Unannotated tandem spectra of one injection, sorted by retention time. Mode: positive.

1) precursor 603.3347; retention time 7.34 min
(155.0095, 12)
(341.3049, 100)
(342.3078, 22)

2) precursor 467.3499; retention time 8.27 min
(223.0641, 7)
(224.0619, 5)
(225.0429, 7)
(283.0400, 4)
(299.0630, 6)
(300.0614, 8)
(301.0594, 12)
(317.1790, 7)
(467.3499, 100)

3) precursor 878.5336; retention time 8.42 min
(184.0720, 100)
(185.0782, 4)
(878.5304, 27)

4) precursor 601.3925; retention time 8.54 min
(319.1939, 3)
(337.2039, 5)
(457.2845, 3)
(601.3925, 100)

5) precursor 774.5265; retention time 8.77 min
(93.0704, 6)
(109.1017, 6)
(149.1334, 6)
(151.1467, 5)
(161.1326, 6)
(164.0083, 8)
(184.0722, 53)
(261.2171, 7)
(263.2336, 14)
(277.2154, 10)
(278.2157, 6)
(279.2318, 27)
(280.2337, 7)
(319.2625, 6)
(322.2700, 6)
(335.2588, 5)
(337.2727, 43)
(339.2849, 8)
(340.2815, 15)
(341.2891, 8)
(353.2698, 25)
(491.3719, 12)
(595.4586, 7)
(597.4811, 7)
(613.4839, 30)
(614.4875, 6)
(615.4949, 32)
(616.5152, 10)
(631.4871, 12)
(632.4892, 6)
(633.5098, 100)
(634.5125, 54)
(635.5132, 15)
(758.4725, 7)
(759.4837, 7)
(774.5287, 13)

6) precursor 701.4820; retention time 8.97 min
(184.0727, 32)
(185.0763, 3)
(337.2620, 3)
(701.4810, 100)

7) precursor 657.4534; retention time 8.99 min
(657.3512, 1)
(657.4557, 100)

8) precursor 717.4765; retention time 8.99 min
(184.0733, 15)
(574.4946, 3)
(717.4774, 100)

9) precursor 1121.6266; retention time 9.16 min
(163.0599, 1)
(335.2581, 1)
(336.2616, 1)
(430.1930, 1)
(614.4761, 1)
(843.4023, 3)
(844.4016, 1)
(1121.6246, 100)

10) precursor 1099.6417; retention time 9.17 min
(145.0492, 12)
(163.0582, 29)
(243.2113, 6)
(259.2047, 11)
(261.2206, 24)
(262.2210, 5)
(325.1107, 5)
(333.2413, 6)
(335.2569, 100)
(336.2624, 22)
(337.2727, 16)
(595.4728, 11)
(596.4729, 6)
(613.4808, 37)
(614.4852, 8)
(615.4944, 6)

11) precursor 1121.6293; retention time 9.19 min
(163.0572, 1)
(335.2563, 1)
(843.3989, 1)
(844.3964, 1)
(1121.6240, 100)

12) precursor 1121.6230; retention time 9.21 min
(335.2559, 1)
(336.2614, 1)
(430.1828, 1)
(569.3007, 1)
(843.3972, 2)
(844.4012, 1)
(1121.6248, 100)

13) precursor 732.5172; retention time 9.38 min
(121.0983, 4)
(135.1167, 4)
(175.1444, 7)
(184.0717, 100)
(185.0742, 14)
(219.2078, 5)
(237.2170, 8)
(261.2267, 5)
(263.2328, 7)
(264.2415, 5)
(277.2143, 5)
(311.2586, 7)
(337.2737, 23)
(338.2805, 7)
(339.2854, 5)
(353.2721, 6)
(491.3686, 6)
(531.4025, 17)
(532.4110, 6)
(573.4861, 91)
(574.4904, 42)
(575.4913, 6)
(589.4791, 6)
(591.5006, 42)
(592.5040, 21)
(593.5093, 5)
(615.5056, 5)
(633.5099, 8)
(634.5086, 4)
(730.5388, 9)

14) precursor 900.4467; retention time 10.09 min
(303.9836, 5)
(305.9798, 100)
(306.9808, 15)
(900.4470, 48)

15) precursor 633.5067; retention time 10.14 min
(239.2347, 4)
(355.2825, 6)
(377.2656, 8)
(383.3151, 9)
(405.2991, 4)
(411.3465, 7)
(495.4403, 11)
(496.4438, 7)
(517.4277, 5)
(523.4725, 3)
(633.5074, 100)

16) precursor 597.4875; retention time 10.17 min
(81.0698, 9)
(95.0856, 12)
(121.1001, 17)
(133.0990, 10)
(135.1178, 19)
(161.1313, 9)
(175.1446, 6)
(261.2218, 8)
(263.2343, 11)
(595.4182, 12)
(595.4628, 7)
(597.4883, 100)

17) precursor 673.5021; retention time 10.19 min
(184.0724, 5)
(335.2177, 13)
(336.2244, 3)
(339.2861, 4)
(391.2429, 9)
(392.2544, 3)
(583.5140, 1)
(585.5315, 7)
(586.5364, 2)
(670.4703, 3)
(671.4866, 8)
(673.5014, 100)

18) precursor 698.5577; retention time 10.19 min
(184.0714, 53)
(250.2572, 13)
(256.2648, 4)
(262.2519, 100)
(263.2586, 25)
(280.2607, 28)
(337.2762, 8)
(500.4883, 6)
(518.4939, 17)
(519.5049, 5)
(559.4973, 4)
(680.5463, 6)

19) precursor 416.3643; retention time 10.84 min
(150.0659, 20)
(151.0741, 100)
(152.0782, 13)
(177.0883, 5)
(191.1060, 16)
(416.3646, 22)

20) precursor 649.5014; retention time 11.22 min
(95.0855, 2)
(183.1739, 4)
(209.1130, 6)
(211.1274, 4)
(237.1423, 2)
(425.3281, 3)
(427.3405, 8)
(428.3446, 3)
(439.3776, 10)
(440.3829, 2)
(447.3098, 11)
(448.3151, 2)
(449.3233, 17)
(450.3260, 5)
(461.3591, 5)
(462.3616, 2)
(647.4865, 38)
(649.5009, 100)

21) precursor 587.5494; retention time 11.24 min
(558.0133, 4)
(587.5483, 100)

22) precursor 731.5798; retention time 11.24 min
(120.9636, 12)
(121.1021, 7)
(164.0068, 21)
(184.0722, 94)
(185.0745, 10)
(239.2439, 5)
(355.2826, 8)
(449.3201, 10)
(475.3456, 7)
(573.4910, 33)
(577.5096, 7)
(595.4697, 41)
(599.5021, 10)
(600.5057, 5)
(693.4437, 27)
(728.5193, 10)
(729.5203, 7)
(731.5798, 100)

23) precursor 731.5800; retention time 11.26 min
(120.9659, 18)
(155.0687, 4)
(164.0074, 27)
(184.0730, 62)
(185.0740, 7)
(355.2773, 5)
(381.3051, 6)
(433.2232, 6)
(449.3305, 4)
(475.3401, 5)
(573.4866, 29)
(577.5221, 8)
(595.4714, 33)
(599.4993, 17)
(693.4483, 16)
(728.5280, 5)
(729.4750, 4)
(729.5634, 8)
(731.5809, 100)

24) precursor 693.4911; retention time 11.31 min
(109.1003, 3)
(127.1105, 9)
(243.2112, 3)
(261.2185, 5)
(263.2344, 3)
(327.2524, 24)
(328.2565, 5)
(337.2703, 4)
(383.2809, 2)
(405.2671, 3)
(406.2647, 2)
(407.2791, 3)
(527.3914, 6)
(549.3764, 44)
(550.3805, 13)
(551.3847, 5)
(552.3901, 2)
(597.4905, 20)
(598.4974, 12)
(691.4489, 2)
(691.5430, 2)
(693.4925, 100)

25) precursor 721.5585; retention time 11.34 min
(120.9653, 3)
(339.2521, 9)
(340.2519, 3)
(383.3144, 5)
(521.3818, 5)
(522.3824, 2)
(577.4417, 10)
(578.4446, 3)
(598.4920, 4)
(599.4898, 2)
(619.4648, 1)
(620.4738, 7)
(621.4719, 3)
(718.4614, 3)
(719.4548, 1)
(719.5342, 1)
(721.5587, 100)

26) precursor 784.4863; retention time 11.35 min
(167.9780, 7)
(184.0741, 6)
(185.9896, 5)
(325.2097, 8)
(439.2246, 11)
(461.1992, 2)
(482.2616, 2)
(504.2428, 8)
(505.2471, 3)
(741.4456, 2)
(742.4469, 3)
(784.4883, 100)

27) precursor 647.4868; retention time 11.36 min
(95.0819, 2)
(109.0990, 2)
(123.1152, 3)
(183.0991, 2)
(183.1732, 5)
(209.1131, 29)
(210.1171, 3)
(211.2060, 2)
(369.2980, 3)
(381.3006, 1)
(383.3211, 3)
(409.3311, 2)
(421.2914, 7)
(425.3314, 5)
(426.3299, 1)
(427.3414, 3)
(439.3753, 7)
(440.3749, 3)
(447.3073, 24)
(448.3118, 6)
(449.3206, 4)
(461.3568, 3)
(467.4128, 5)
(468.4169, 1)
(489.3899, 4)
(537.4963, 2)
(538.4922, 2)
(559.4705, 2)
(645.5402, 3)
(647.4866, 100)

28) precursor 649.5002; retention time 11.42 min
(237.1466, 9)
(265.1764, 16)
(383.3140, 8)
(421.2930, 4)
(447.3091, 6)
(503.3691, 9)
(647.4871, 100)
(649.5012, 33)

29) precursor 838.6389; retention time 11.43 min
(557.2715, 2)
(599.5043, 7)
(600.4992, 3)
(784.5001, 3)
(836.5588, 4)
(838.6390, 100)

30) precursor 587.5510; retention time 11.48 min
(558.0046, 3)
(585.4485, 15)
(587.5467, 100)

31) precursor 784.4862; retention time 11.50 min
(167.9782, 5)
(184.0741, 1)
(185.9901, 3)
(325.2109, 8)
(326.2138, 2)
(439.2205, 10)
(440.2281, 2)
(461.1982, 2)
(482.2635, 1)
(504.2455, 8)
(505.2487, 3)
(741.4586, 2)
(742.4416, 1)
(781.5880, 1)
(784.4861, 100)

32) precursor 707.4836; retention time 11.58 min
(639.4959, 100)
(640.4988, 40)
(641.5023, 13)
(705.5661, 9)

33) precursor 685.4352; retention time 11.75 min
(685.4351, 100)

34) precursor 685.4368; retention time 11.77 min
(685.4356, 100)

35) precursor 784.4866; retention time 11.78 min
(124.0864, 3)
(124.9353, 1)
(125.0790, 1)
(167.9785, 5)
(176.9932, 1)
(184.0724, 1)
(185.9890, 4)
(226.0191, 1)
(325.2094, 5)
(326.2203, 1)
(439.2211, 6)
(440.2257, 1)
(441.2306, 1)
(459.1895, 1)
(461.2062, 1)
(482.2607, 2)
(504.2456, 8)
(505.2516, 2)
(506.2601, 1)
(741.4424, 2)
(742.4478, 1)
(782.4677, 1)
(784.4872, 100)

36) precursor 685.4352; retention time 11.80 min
(685.4358, 100)

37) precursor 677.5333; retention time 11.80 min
(95.0855, 2)
(183.1770, 3)
(211.1291, 3)
(237.1439, 12)
(321.2342, 3)
(427.3380, 5)
(428.3484, 2)
(439.2044, 3)
(439.3799, 4)
(449.3203, 11)
(450.3315, 2)
(455.3759, 3)
(461.3645, 3)
(467.4002, 3)
(475.3380, 7)
(476.3399, 4)
(477.3620, 7)
(478.3603, 3)
(489.3862, 6)
(495.2633, 10)
(496.2722, 2)
(551.3287, 12)
(552.3275, 5)
(607.3905, 11)
(608.4029, 3)
(663.4520, 8)
(674.5504, 5)
(675.5177, 54)
(677.5311, 100)

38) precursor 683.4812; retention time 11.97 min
(615.4965, 100)
(616.4958, 49)
(617.5007, 12)

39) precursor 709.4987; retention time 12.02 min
(184.0708, 5)
(573.4862, 27)
(599.5067, 6)
(641.5099, 100)
(642.5126, 60)
(643.5159, 13)
(706.1351, 6)
(707.4567, 5)

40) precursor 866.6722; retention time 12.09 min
(802.5361, 8)
(803.5396, 5)
(866.6705, 100)

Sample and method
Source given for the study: food metagenome
Acquired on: maXis
Extract: ethanol-water
Method: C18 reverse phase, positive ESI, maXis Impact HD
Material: food
Study: GFOP - Food - Plate1-26;28
MassIVE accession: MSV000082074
